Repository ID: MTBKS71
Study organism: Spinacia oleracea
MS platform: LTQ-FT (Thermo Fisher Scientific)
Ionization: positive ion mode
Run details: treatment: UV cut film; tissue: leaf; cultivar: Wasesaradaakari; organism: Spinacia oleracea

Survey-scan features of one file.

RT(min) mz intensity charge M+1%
42.24 1128.619 1.4e4 1 94
42.24 381.036 1.0e4 - -
42.26 614.261 1.9e4 - -
42.26 425.265 1.3e4 - -
42.29 541.617 1.1e4 - -
42.38 236.184 2.3e4 - -
42.38 614.278 1.8e4 - -
42.38 691.060 1.8e4 - -
42.38 504.310 1.6e4 - -
42.38 552.851 1.4e4 - -
42.38 789.779 1.4e4 - -
42.38 921.407 1.1e4 - -
42.38 1382.079 1.1e4 - -
42.38 502.593 1.0e4 - -
42.38 460.711 9.6e3 - -
42.38 394.896 9.3e3 - -
42.38 425.272 8.9e3 - -
42.41 381.036 1.1e4 - -
42.41 1105.680 1.0e4 - -
42.44 811.919 2.9e4 - -
42.44 308.001 1.8e4 - -
42.44 522.284 1.2e4 1 28
42.49 614.296 1.3e4 - -
42.55 614.284 1.7e4 - -
42.55 394.901 1.2e4 - -
42.55 502.599 1.1e4 - -
42.58 691.065 1.9e4 - -
42.61 754.577 1.4e4 - -
42.70 394.909 9.7e3 - -
42.72 614.308 1.6e4 - -
42.72 552.884 1.2e4 - -
42.72 484.276 1.1e4 - -
42.72 502.618 9.9e3 - -
42.72 425.297 9.4e3 - -
42.75 394.919 9.6e3 - -
42.78 691.073 2.1e4 - -
42.78 789.793 1.9e4 - -
42.78 774.603 9.1e3 - -
42.81 460.717 1.2e4 - -
42.81 1235.862 1.0e4 1 73
